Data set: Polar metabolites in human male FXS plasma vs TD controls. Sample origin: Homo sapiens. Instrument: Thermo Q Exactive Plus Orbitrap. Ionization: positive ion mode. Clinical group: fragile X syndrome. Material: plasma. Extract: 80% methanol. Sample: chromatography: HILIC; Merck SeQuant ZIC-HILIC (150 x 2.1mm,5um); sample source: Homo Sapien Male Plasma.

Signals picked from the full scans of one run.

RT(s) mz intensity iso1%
336 204.133 9.9e5 -
336 85.085 7.4e5 -
336 118.080 6.5e5 -
337 86.097 2.0e7 6
337 74.097 5.0e6 -
337 150.058 1.8e6 -
337 141.066 8.9e5 -
337 82.066 6.0e5 -
339 106.086 2.0e6 -
339 139.119 1.1e6 -
339 162.112 9.0e5 -
339 92.111 7.7e5 -
339 145.049 5.4e5 -
340 86.097 2.3e7 5
340 193.154 3.6e6 9
340 156.042 2.8e6 8
341 118.086 3.9e8 0
341 119.090 2.1e7 8
341 164.092 6.9e5 -
343 104.053 1.4e6 -
343 273.121 1.0e6 14
343 235.165 7.9e5 -
344 118.091 2.8e6 16
344 257.147 1.4e6 11
344 140.068 6.4e5 -
344 118.096 5.1e5 -
346 150.058 1.1e7 6
346 234.077 2.3e6 -
346 130.159 1.5e6 -
346 156.072 1.2e6 -
346 138.048 6.3e5 -
346 118.074 5.6e5 -
347 205.097 1.7e7 13
347 133.032 4.2e6 5
347 123.055 2.9e6 -
347 72.081 1.4e6 -
347 159.091 9.6e5 -
347 118.099 7.0e5 -
347 249.061 6.4e5 -
348 188.070 3.1e7 12
348 146.060 1.4e6 10
348 159.113 7.8e5 -
348 118.066 6.8e5 -
348 227.079 6.2e5 -
350 104.107 8.6e6 -
350 144.081 7.2e5 18
351 88.076 7.3e6 -
351 248.149 1.2e6 12
351 188.128 8.4e5 -
351 119.084 7.1e5 -
351 132.081 6.0e5 -
353 140.118 1.5e6 -
353 126.103 9.3e5 -
354 123.055 3.1e6 -
354 123.040 5.1e5 -
356 90.092 1.6e6 -
357 136.062 5.7e6 -
358 113.107 4.2e6 -
358 139.050 2.2e6 8
360 138.055 7.9e6 8
360 105.102 6.5e6 -
360 144.982 7.7e5 -
361 88.076 8.1e6 -
361 95.061 1.0e6 -
361 111.092 8.7e5 8
361 123.040 5.9e5 -
363 136.062 6.5e6 -
363 74.097 5.9e6 -
363 131.118 1.6e6 -
363 239.091 6.4e5 17
364 130.061 5.6e5 -
366 111.055 5.1e5 -
367 157.061 3.0e6 6
368 171.113 3.3e6 -
368 168.069 1.2e6 -
368 126.103 1.2e6 -
368 166.086 5.0e5 -
370 122.081 1.0e7 5
370 88.076 8.7e6 -
370 120.066 2.5e6 5
370 127.087 1.3e6 -
370 204.134 5.2e5 -
371 105.102 7.9e6 -
371 140.118 1.6e6 -
371 282.119 1.3e6 12
373 115.123 9.2e5 -
376 72.081 3.7e6 -
377 138.102 3.0e6 -
377 148.097 1.7e6 7
377 115.087 1.3e6 -
377 154.134 5.4e5 -
379 104.071 1.2e7 4
383 160.097 3.8e7 7
383 125.071 2.0e6 -
383 118.082 5.7e5 -
384 170.092 2.5e7 8
384 124.087 6.0e6 7
384 129.102 1.7e6 7
384 109.076 6.1e5 -
384 198.053 6.0e5 -
386 118.086 8.0e7 6
386 72.081 3.8e7 4
386 123.055 2.8e6 -
386 130.086 2.3e6 -
386 126.103 1.4e6 -
387 86.097 1.4e6 -
387 76.095 5.4e5 -
387 162.050 5.3e5 -
389 72.081 3.4e7 -
389 123.103 6.7e5 -
389 118.082 5.6e5 -
390 140.118 1.9e6 -
390 127.087 1.2e6 -
390 100.076 5.7e5 -
391 146.081 8.0e6 6
391 136.062 7.0e6 -
391 104.107 5.9e6 -
391 138.102 3.7e6 -
391 126.103 1.7e6 9
391 87.092 1.6e6 -
391 115.087 1.3e6 -
391 126.055 8.2e5 -
391 194.084 7.5e5 11
391 145.133 6.2e5 -
393 88.076 8.7e6 -
393 141.102 1.1e6 -
394 113.108 5.1e6 8
394 144.102 2.0e6 -
394 140.118 1.7e6 -
396 147.113 1.6e6 -
397 90.092 1.6e6 -
399 116.066 1.1e6 -
400 70.066 1.9e7 7
400 138.102 4.8e6 -
400 116.066 1.8e6 -
400 116.064 5.5e5 -
401 203.139 9.9e5 12
401 176.128 5.1e5 -
403 116.071 2.8e8 0
403 117.074 1.6e7 3
403 121.087 4.8e6 -
403 90.092 2.1e6 6
403 157.097 6.9e5 -
404 123.055 2.7e6 -
404 74.079 5.9e5 -
406 121.088 3.8e6 -
406 116.076 7.3e5 -
406 189.123 7.0e5 18
407 70.066 1.8e7 -
407 170.092 1.8e7 8
407 123.044 1.9e6 8
407 226.045 5.9e5 -
408 182.081 1.2e7 10
408 88.076 8.6e6 -
408 136.076 4.4e6 10
408 165.054 3.7e6 12
408 250.051 2.5e6 6
408 126.103 1.8e6 -
408 86.097 1.6e6 -
408 129.102 1.3e6 -
408 241.154 1.1e6 13
408 119.049 1.0e6 14
408 91.055 7.4e5 -
408 154.134 7.0e5 -
408 172.133 7.0e5 -
408 250.093 6.3e5 -
408 188.101 5.6e5 -
410 147.044 1.1e6 11
411 74.097 5.8e6 -
411 104.118 2.8e6 5
411 140.118 1.8e6 -
413 136.076 3.4e6 -
413 124.087 2.5e6 -
413 224.128 2.2e6 13
413 179.154 7.0e5 -
414 105.102 7.6e6 -
414 125.071 2.0e6 -
414 205.118 1.2e6 10
416 122.081 8.1e6 -
416 143.081 9.3e5 -
418 233.124 6.3e5 -
420 229.154 8.2e6 13
420 123.040 7.7e5 -
421 249.108 1.9e6 -
421 219.097 1.4e6 -
421 129.102 1.3e6 -
423 104.107 6.7e6 -
423 138.102 4.7e6 -
423 86.097 1.8e6 -
423 140.118 1.8e6 -
423 126.103 1.4e6 -
423 87.092 1.3e6 -
423 111.092 1.0e6 -
423 162.094 7.3e5 -
424 88.076 9.1e6 -
424 104.107 5.1e6 -
424 194.117 1.7e6 -
424 203.175 1.2e6 -
424 139.018 6.2e5 -
426 162.112 7.3e8 8
